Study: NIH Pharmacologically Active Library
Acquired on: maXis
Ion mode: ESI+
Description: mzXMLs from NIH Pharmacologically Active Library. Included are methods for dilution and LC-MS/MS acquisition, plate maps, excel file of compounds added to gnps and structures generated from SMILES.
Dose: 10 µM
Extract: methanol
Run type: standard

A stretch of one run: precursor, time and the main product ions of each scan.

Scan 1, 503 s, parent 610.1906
147.0661 49
149.0433 87
149.0615 34
171.1232 34
221.0809 74
229.8147 30
239.0915 49
240.0968 54
240.9778 37
252.8707 30
266.9952 72
281.0548 36
285.0070 100
286.0095 79
299.0634 51
355.0673 54
356.0697 49
400.9692 35
402.9781 35
418.9998 84
477.7797 37
607.3985 38

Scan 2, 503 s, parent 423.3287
125.0682 29
184.8861 31
222.0993 29
234.0155 29
237.9994 27
251.0794 35
253.8750 29
265.1310 30
276.0952 34
298.3290 40
304.9693 29
308.1892 39
332.1921 34
350.2530 32
352.2374 27
377.2213 30
378.2697 38
381.2462 28
406.2963 27
407.2925 100
408.2846 37
409.2986 53

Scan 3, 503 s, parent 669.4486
90.9817 77
94.8783 54
167.0600 75
170.0911 55
184.8888 58
226.9565 65
233.1759 62
251.0888 59
283.2561 74
284.2600 55
311.3008 90
355.1382 58
365.2269 77
400.8228 67
413.2542 65
466.3933 55
599.0779 100
611.5052 68
662.3983 59
665.4702 59
666.1275 64
667.4432 62

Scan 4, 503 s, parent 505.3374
108.0963 24
113.1280 23
123.1179 25
132.9867 23
145.0766 18
198.8808 17
240.1505 17
254.1351 20
259.1472 24
262.2482 19
268.3034 20
300.9922 19
313.2834 27
320.2438 25
360.2159 18
381.1745 22
386.2740 17
387.2525 17
409.4275 28
463.3022 20
503.3231 22
505.3342 100

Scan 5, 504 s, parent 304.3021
91.0552 64
105.0678 24
107.0663 31
119.9164 22
119.9905 20
127.0348 27
144.0789 43
157.1060 17
163.8754 34
168.9719 17
172.1064 22
174.0833 25
184.1051 18
187.0522 21
212.2378 100
213.2352 32
217.9576 21
230.1953 24
288.1665 30
288.1902 24
302.2751 27
304.3053 55

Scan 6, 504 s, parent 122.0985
45.0063 31
79.0235 33
92.0467 35
106.0670 67
107.0705 100
122.0979 56

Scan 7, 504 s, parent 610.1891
147.0646 17
149.0446 54
167.0559 25
221.0862 36
222.0867 35
228.1465 15
239.0942 42
266.9984 53
281.0449 23
285.0117 48
286.0064 29
287.0129 18
299.0612 52
326.9660 25
344.9685 21
355.0662 100
356.0751 24
418.9915 21
419.9848 19
420.9829 18
513.3973 15
607.3611 19

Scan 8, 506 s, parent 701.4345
135.0029 10
145.9605 9
273.1770 15
289.1272 9
455.7666 9
482.2679 10
513.2627 13
590.3962 10
625.3801 10
634.2107 10
635.4292 11
641.4740 10
655.5793 11
661.3657 10
662.7279 10
669.9256 14
677.9133 11
698.1633 11
698.4474 12
698.4947 9
699.4491 13
701.4258 100

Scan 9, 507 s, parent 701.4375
118.0928 8
163.1452 11
226.9278 9
226.9518 13
236.1735 8
255.0788 9
308.0188 10
343.9687 8
360.0278 8
380.2550 8
407.8915 8
428.9994 9
451.2188 9
511.1455 8
512.2708 9
553.3341 11
587.9564 11
624.4147 10
690.8306 9
698.4471 9
699.4815 9
701.4308 100

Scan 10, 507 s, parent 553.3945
79.8875 49
97.0680 55
109.0671 53
129.9919 69
151.1491 56
154.0601 51
155.0647 51
158.9726 60
181.0529 56
211.1190 51
214.2043 46
256.2563 46
263.1843 51
266.9593 47
344.1126 54
425.1742 53
471.4071 60
550.3043 51
550.6349 70
551.3552 100
551.4210 48
553.3920 84

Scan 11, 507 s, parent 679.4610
59.0884 19
122.0993 23
123.1219 18
267.1122 17
291.1204 17
361.1541 21
380.1812 18
385.2077 17
399.1315 45
443.0584 17
455.1998 39
456.2042 25
483.2517 19
496.3112 19
511.2656 37
512.2679 24
539.3688 18
567.3311 34
663.6246 19
677.4603 29
677.5970 21
679.4575 100

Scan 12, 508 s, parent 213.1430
90.9971 49
115.0522 61
128.0632 57
141.0551 49
144.0814 42
146.0591 50
155.0647 51
157.0762 53
159.1006 58
167.0810 59
168.0766 54
169.0750 53
170.0837 43
171.1011 71
181.0812 61
182.0962 45
183.0924 100
184.0961 83
196.1026 47
197.1157 47
198.1163 72
199.1285 52

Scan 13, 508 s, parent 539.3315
108.0841 10
129.9881 16
159.8470 9
231.1536 10
240.8114 9
259.8112 10
275.7684 9
299.3204 9
318.8035 9
386.1495 9
441.2112 65
442.2175 15
452.3268 9
471.5121 9
496.9718 11
497.2177 9
497.2768 100
497.4245 10
497.5532 10
498.0918 9
498.2835 55
536.7878 10

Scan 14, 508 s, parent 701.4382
107.9682 9
188.0817 6
188.1044 6
226.9534 8
244.1306 7
309.1269 11
317.3163 6
337.2979 7
367.8529 8
430.2821 6
503.7879 7
574.3206 8
590.3279 7
598.0661 7
609.4901 7
610.6060 7
621.4190 8
641.0350 6
698.8308 6
698.9781 7
699.4962 7
701.4282 100

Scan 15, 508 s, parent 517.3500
105.0699 24
106.0720 18
159.0955 20
163.0917 18
195.0044 18
204.0109 19
209.1311 20
232.1532 20
251.0444 93
251.0924 21
307.0309 18
307.1069 100
308.1185 18
324.3354 19
363.1724 92
363.2827 17
364.1739 49
385.2817 17
391.2241 20
514.4102 22
515.3941 19
515.5373 28

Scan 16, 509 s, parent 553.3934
111.0716 28
130.9908 31
131.0842 35
181.0475 35
188.0673 35
241.9679 31
244.8494 25
267.1510 31
281.1887 37
344.2602 33
356.7196 26
365.1552 31
368.2309 40
390.7310 30
395.2407 31
508.4849 27
514.1690 27
550.3556 31
550.6245 56
551.2010 48
551.3561 100
551.6359 42

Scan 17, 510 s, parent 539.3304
134.9980 11
172.0697 12
184.8905 12
200.1489 12
203.8289 12
215.1751 14
235.0565 12
237.0549 11
282.0536 12
313.7771 14
375.2606 11
377.0671 11
386.1587 15
439.0703 12
441.2191 46
459.2311 15
497.2798 100
498.2776 72
536.3356 19
537.4147 14
537.4885 13
539.3296 13

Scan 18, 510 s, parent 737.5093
122.0970 18
129.9812 17
158.9799 18
201.0537 15
226.9545 25
228.2005 15
274.1577 20
379.2306 22
455.3241 16
467.7923 15
592.0503 18
603.4120 18
624.4089 16
679.4262 18
701.4240 23
712.1306 15
716.1781 17
733.1080 16
733.2696 15
735.4771 23
735.8535 18
737.5018 100

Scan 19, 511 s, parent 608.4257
105.0698 39
108.0839 35
149.0439 66
158.9597 39
184.8861 39
216.0750 35
217.1325 38
239.0899 71
259.1183 39
281.0529 36
282.2740 39
285.0126 100
286.0129 50
287.0017 47
299.0633 84
301.0572 41
326.9698 54
352.8727 46
355.0678 91
550.6489 36
605.4111 46
606.4434 73

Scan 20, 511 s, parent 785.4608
108.0798 14
124.0908 15
196.1090 18
197.1333 18
199.1223 15
226.9586 15
254.9384 16
280.9547 16
296.1296 17
313.1918 14
473.9591 15
513.3381 17
626.4540 14
642.4103 14
698.4694 16
717.4777 14
782.2019 23
782.2809 18
782.7041 15
782.8489 20
783.1983 15
785.4531 100

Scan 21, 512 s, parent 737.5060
67.0961 22
101.9214 24
115.0733 27
119.0048 22
148.1105 23
150.1286 24
156.0772 22
175.1983 27
213.1448 22
226.9499 20
251.1803 21
313.8508 25
413.2704 22
490.8273 22
610.4427 21
700.8409 22
734.6493 21
735.3346 23
735.4739 25
735.5537 22
736.0012 22
737.5011 100

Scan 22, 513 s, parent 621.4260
129.9904 9
170.9334 8
240.9688 9
263.8948 10
284.8717 9
346.7979 9
347.3318 11
447.2888 9
450.1916 9
461.1397 11
468.4641 8
499.3571 11
514.6833 10
515.3112 13
579.3442 8
617.5598 9
618.1337 10
619.3563 9
619.4016 25
619.4536 20
619.5943 9
621.4197 100

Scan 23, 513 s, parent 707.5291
107.0753 14
117.0912 12
122.0971 100
123.0945 10
124.0902 13
128.9532 11
233.1762 9
306.1351 11
342.2136 10
362.1894 14
418.2462 31
418.2769 12
419.2484 16
464.2950 12
474.3160 64
475.3222 30
510.3264 9
530.2047 9
530.3818 32
586.4306 13
705.4859 10
705.7980 9

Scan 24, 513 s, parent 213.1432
115.0692 40
116.0426 42
144.0980 36
145.0720 40
154.0772 45
155.0571 47
155.0769 56
158.0979 55
168.0756 47
169.0774 83
170.0887 47
171.1002 51
172.1089 43
176.0663 37
178.0631 36
182.0992 49
183.0928 56
184.1009 100
185.1115 40
196.0925 38
198.1137 60
199.1408 44

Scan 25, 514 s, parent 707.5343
96.0686 9
122.0975 100
123.0962 20
282.1618 9
324.2279 11
360.7417 9
362.1868 12
394.0427 9
405.1786 9
418.2501 36
419.2424 9
474.3118 35
475.3199 20
530.3736 15
531.3652 11
553.8864 9
562.3309 9
586.4368 25
587.4494 11
608.4214 11
705.4646 8
705.5200 9

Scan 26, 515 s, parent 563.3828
111.1177 58
122.0971 46
163.1070 48
175.0616 58
184.8837 59
205.2009 64
226.9487 50
240.1694 54
243.9409 55
252.8838 59
265.0019 60
273.1636 50
346.2461 68
469.0073 53
479.7271 50
521.3689 59
525.3993 48
559.3145 44
560.3918 88
560.4781 50
561.3192 56
561.3815 100

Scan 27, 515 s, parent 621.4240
97.0994 12
170.9335 12
184.8891 10
195.0795 17
240.9623 13
300.1508 15
340.3496 12
375.7854 11
466.2743 12
474.2875 11
508.6106 11
509.6614 15
530.6954 13
537.3967 15
551.4254 12
554.4205 12
577.3391 25
592.3511 11
601.0779 12
611.3882 12
619.3922 17
621.4177 100

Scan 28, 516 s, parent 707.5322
122.0244 7
122.0974 100
123.0963 22
124.0941 8
153.9908 8
158.9674 7
265.9584 7
292.2384 7
331.8552 7
342.2209 8
363.1941 12
418.2516 32
419.2569 9
449.1828 7
474.3125 39
475.3150 11
521.8376 8
530.3794 20
551.6728 9
586.4167 13
586.4437 11
705.5397 7

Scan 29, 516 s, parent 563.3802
109.0504 11
148.0772 15
184.0618 13
200.1461 15
207.0983 15
255.0595 11
262.8580 13
282.2642 12
310.3001 13
311.7427 16
319.3224 12
331.2138 11
365.2311 15
434.8144 12
505.2763 12
527.8151 11
541.0475 11
548.7316 12
560.4962 12
561.3221 15
561.3989 37
563.3757 100

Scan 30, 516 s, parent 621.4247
111.1177 11
142.9131 16
158.9674 14
174.1437 12
188.1125 13
207.7862 11
226.9456 11
292.2860 13
333.0782 12
340.3898 12
350.0001 11
409.1497 11
410.1538 11
411.1456 20
474.3019 11
537.3808 14
537.9917 12
578.3434 12
579.3394 16
618.3959 13
619.4005 22
621.4232 100

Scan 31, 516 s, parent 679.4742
93.0590 45
94.0664 38
184.8919 35
210.1454 46
291.2254 42
299.8198 48
339.1681 37
374.1319 34
383.1437 35
387.2295 42
399.1316 36
418.2593 32
461.0285 46
554.3874 42
608.4139 48
609.4389 32
626.6092 39
672.8074 38
676.4848 35
677.1101 34
677.3956 32
677.4514 100

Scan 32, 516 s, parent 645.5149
137.1386 10
347.2094 9
362.1984 8
413.2708 9
418.2507 10
475.3428 10
497.2067 8
522.7791 9
530.3645 8
538.3978 10
540.4088 8
561.4248 9
571.5096 11
608.4175 100
608.5762 10
609.4164 11
642.4380 9
642.4521 10
643.3820 14
643.4608 15
643.5601 9
643.7839 9

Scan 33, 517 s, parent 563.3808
156.0773 13
193.0415 15
218.9224 15
220.0989 12
220.1491 19
226.9605 12
227.1914 16
283.2816 20
295.1067 15
295.3564 15
309.1301 13
311.3070 15
337.1039 16
356.1745 14
416.7292 14
466.9446 14
468.8432 12
500.2334 12
510.4251 13
523.3890 14
561.3818 48
563.3729 100

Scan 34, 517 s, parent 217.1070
118.0602 38
121.0874 60
130.0652 46
146.0902 46
147.0902 52
155.0669 52
156.0524 31
158.0978 100
160.1112 19
162.0892 13
170.0783 42
172.1037 63
183.0829 40
186.0928 43
186.1196 43
190.0336 20
213.1130 52

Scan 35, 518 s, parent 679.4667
109.1002 37
149.1394 29
151.1261 30
199.1505 35
246.0934 31
371.1734 28
385.1721 29
401.0065 37
418.2419 32
469.6753 38
474.3081 40
475.2169 36
477.2626 29
536.5938 37
537.3893 30
603.3925 34
608.4220 54
631.4260 35
677.3423 29
677.4569 70
677.4722 100
677.9149 29

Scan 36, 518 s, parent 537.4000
90.9741 5
107.0868 5
109.1022 5
121.1070 5
129.9915 5
137.1314 5
147.1118 5
162.0509 5
171.0737 6
175.1482 6
189.1647 5
198.1096 5
318.1777 5
322.7131 5
328.9570 6
351.2593 5
369.2082 8
370.3337 6
439.3200 5
481.0522 5
490.2585 5
537.3930 100

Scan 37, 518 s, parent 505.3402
76.9424 100
95.0955 100
111.0399 85
142.0600 83
144.1002 94
151.1585 83
185.8887 85
192.1409 83
265.0435 74
272.1213 87
297.1888 91
355.1943 74
393.1890 74
394.2158 78
404.2008 98
415.2430 85
462.3536 76
463.2827 87
465.3138 96
485.3309 87
502.5324 74
503.3323 80

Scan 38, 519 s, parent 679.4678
94.0677 17
121.1004 13
165.9685 14
196.9684 16
213.0314 13
304.3022 12
309.1997 14
359.4418 13
489.3511 15
505.3337 14
522.2370 15
537.3967 26
538.4123 23
539.3790 13
552.3500 12
561.3627 13
567.3390 12
612.4160 12
636.4061 13
662.4340 14
677.4633 33
679.4584 100

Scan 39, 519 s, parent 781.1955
115.0775 20
129.9879 43
169.0544 21
175.9604 21
207.0308 29
223.0599 25
225.0603 21
285.0240 21
286.0086 22
358.0810 26
359.0658 21
362.1638 21
363.0354 22
447.3112 21
461.3057 24
504.0058 21
524.4680 22
736.5114 25
779.0413 21
779.1387 24
779.5154 37
781.1871 100

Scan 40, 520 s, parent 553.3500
111.0421 7
184.9754 8
187.1446 14
202.0680 9
313.1672 8
314.1838 7
329.2315 8
343.2965 7
391.9545 8
441.2165 28
442.2207 12
444.2197 8
494.3745 8
495.7871 9
497.2766 100
498.2754 26
498.3253 7
499.2820 11
550.6274 8
551.3484 11
551.4052 11
551.6139 18

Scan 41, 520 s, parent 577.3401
123.1062 24
152.9747 31
168.9368 59
170.9417 41
171.9548 31
186.9547 29
198.9398 27
214.9619 24
238.7370 24
240.9192 25
240.9567 100
242.9538 42
251.0510 24
288.1560 26
300.0194 25
305.9781 26
387.1978 29
409.1496 56
537.4282 31
539.4001 31
575.4266 51
577.3361 65

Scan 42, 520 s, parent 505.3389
58.9491 13
122.8810 12
139.1079 12
142.0672 12
153.0855 11
155.0668 13
205.2006 15
236.9352 11
264.1242 13
360.2386 11
371.2460 11
399.2273 10
419.1458 11
421.2264 13
459.2820 12
465.3170 14
502.3450 10
502.4000 11
503.1843 12
503.3180 22
503.4240 21
505.3340 100

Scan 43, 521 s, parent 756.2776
157.1108 42
172.0070 41
172.1140 46
175.1167 40
201.0649 39
287.1636 37
298.9814 43
395.1887 51
403.2612 38
524.4819 39
537.4053 79
586.7445 45
655.8989 40
663.4222 37
738.7820 44
753.0287 48
753.2574 72
753.4821 59
753.7444 38
754.2729 100
754.6353 44
756.2699 97

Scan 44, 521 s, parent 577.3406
108.9215 18
135.1206 17
150.9214 17
168.9354 28
170.9307 16
188.9379 30
222.9519 21
240.9590 100
241.9621 27
242.9589 71
327.1800 20
408.7877 17
409.1400 66
410.1474 19
411.1395 30
420.3488 15
524.2770 19
533.3758 16
537.4053 20
557.4561 15
575.3815 30
577.3416 37

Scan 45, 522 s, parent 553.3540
97.1032 39
125.1373 29
129.9857 29
133.1015 28
203.1786 31
216.1776 28
255.0562 24
314.1649 33
317.3230 33
326.2123 30
340.2758 24
355.2847 24
441.2331 42
450.3771 24
492.2484 39
497.2854 43
549.3189 33
550.1169 34
550.6281 34
551.3578 100
551.6319 35
553.3467 25

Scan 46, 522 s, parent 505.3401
121.1005 24
164.1429 15
188.1425 17
203.8373 16
262.7933 14
277.1978 14
278.1529 14
299.1583 16
389.2158 16
399.7798 16
405.2502 14
409.2385 16
436.2929 19
448.2466 17
449.8999 20
466.3340 17
466.4457 17
503.2737 17
503.3141 36
503.3518 16
503.4143 20
505.3341 100

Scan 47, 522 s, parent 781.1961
112.9504 18
122.1066 18
129.9878 29
136.1033 19
144.0693 16
167.0473 17
225.0620 17
227.0144 18
266.9943 17
299.0707 20
300.0632 16
302.0582 17
344.0235 17
356.0316 16
358.0665 25
467.8050 18
537.3940 23
778.8672 18
778.9949 17
779.4709 20
779.5074 35
781.1904 100

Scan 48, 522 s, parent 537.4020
91.0083 19
107.0024 23
111.0462 17
122.0934 19
135.0858 17
193.1563 18
210.0500 25
246.9460 18
318.8030 20
324.1915 17
369.2084 100
370.2095 26
371.7140 25
386.1880 18
430.5044 18
496.2038 21
497.8233 19
514.5970 21
535.4013 25
535.5749 18
535.6348 17
535.8513 22

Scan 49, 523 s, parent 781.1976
121.1048 47
129.9902 38
147.0659 38
225.0546 39
255.2277 39
261.8842 41
268.9969 39
282.0514 39
283.0436 83
285.0080 82
286.0079 59
300.0678 54
302.0671 70
326.9783 46
351.2371 39
355.0804 100
357.0499 40
360.0346 67
533.3342 45
536.4458 41
641.9211 40
728.4803 39

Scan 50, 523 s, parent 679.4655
51.9456 14
122.0771 15
122.0948 13
130.1650 12
135.0997 13
165.1133 14
189.1620 13
221.1660 11
364.1741 14
460.2933 11
497.3482 12
507.3089 11
509.3326 12
537.4023 12
568.3115 13
588.5199 12
595.3826 13
675.4938 12
676.4708 11
676.9501 11
677.4351 27
679.4567 100

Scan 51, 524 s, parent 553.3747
95.0878 45
118.0710 45
122.0948 44
153.1152 49
230.8691 42
248.0894 43
263.2034 42
279.2129 46
284.2908 42
297.9273 47
298.3486 44
299.3360 50
313.1906 42
339.1974 44
356.0806 47
497.2698 52
510.3083 61
533.4542 44
550.4054 43
550.6244 51
551.3472 100
551.4225 81

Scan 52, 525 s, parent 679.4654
134.1000 14
151.1489 17
172.9771 15
176.1111 16
190.1626 13
204.9671 13
301.2931 13
343.0645 13
371.2425 14
399.1227 14
511.2690 25
536.2850 13
537.4009 14
557.4658 15
561.0900 14
605.8738 14
648.0479 15
676.4310 14
677.1197 17
677.4243 29
677.4702 25
679.4578 100

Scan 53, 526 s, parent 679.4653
142.1172 18
245.0955 24
311.3213 26
417.2903 23
455.1960 20
501.5166 19
505.3212 26
511.2666 18
512.2642 18
537.3802 22
547.3434 19
567.3174 23
623.3766 20
632.4319 18
653.7657 22
662.6453 18
676.4863 18
676.6643 27
676.9180 28
677.4413 38
677.4649 36
679.4587 100

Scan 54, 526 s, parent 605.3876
60.9851 19
109.1045 18
143.0297 18
171.1026 23
199.0945 21
227.1946 17
296.2945 16
324.3353 18
364.0037 19
364.9194 16
519.3220 21
531.4796 19
537.3923 100
538.4046 51
539.3948 30
553.2448 19
567.4633 23
590.5455 21
602.4741 21
603.3832 29
603.5347 19
605.3940 40

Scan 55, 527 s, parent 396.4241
130.1611 9
148.1131 8
173.1053 12
181.0903 8
182.1041 10
204.2156 8
215.2074 14
217.1504 9
226.1458 8
233.1398 8
250.1283 10
259.1220 9
261.1218 9
284.2949 18
285.2885 8
323.2646 9
340.3614 27
341.3489 10
377.3148 8
393.2292 9
394.3272 8
396.4217 100

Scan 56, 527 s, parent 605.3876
94.0659 11
98.9813 16
135.1184 16
161.1101 12
235.1529 11
235.2445 15
292.1875 12
327.6594 14
364.2734 10
476.2764 10
484.0786 12
501.7038 13
530.8008 12
537.3857 100
538.3994 35
539.3977 12
557.4802 12
570.6348 13
579.7278 11
602.4582 12
602.5181 15
603.3998 15

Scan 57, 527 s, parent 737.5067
117.0913 15
158.9637 22
183.0992 15
253.1814 19
253.2415 17
264.1440 15
270.2274 17
278.2926 15
396.3969 18
397.4177 14
430.9884 14
470.2365 18
537.5074 15
590.3812 17
591.3923 15
665.0657 16
701.8909 24
733.5142 27
734.8282 29
735.4808 57
735.9727 23
737.5012 100

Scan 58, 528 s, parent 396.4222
95.0608 10
102.0950 10
107.0849 9
114.0850 10
130.1595 19
131.1662 11
134.1026 10
144.1370 10
158.0955 11
174.1228 10
185.1219 9
187.8371 11
213.1103 9
260.1161 13
260.1611 10
284.2988 28
285.2852 11
315.9422 12
324.2458 10
340.3615 46
341.3555 18
396.4221 100

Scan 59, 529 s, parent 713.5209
137.1340 16
183.1962 15
192.9947 18
212.1323 15
219.0963 22
272.1580 16
327.1805 18
334.8607 18
400.1505 15
429.2755 15
547.3855 14
579.4500 15
609.4116 18
633.4136 20
649.0672 18
670.4267 19
687.7840 20
710.0295 16
711.2604 16
711.4261 16
711.7954 41
713.5152 100

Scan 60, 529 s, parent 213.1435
112.9865 24
119.0550 34
122.0993 31
144.0742 30
146.0494 35
146.0999 24
148.0865 31
155.0696 36
156.0837 29
164.9014 36
168.0677 24
169.0794 32
171.1027 31
182.1794 34
183.0857 66
184.0962 100
185.1030 36
185.1219 28
186.0871 31
210.1282 34
211.1219 33
213.1421 28
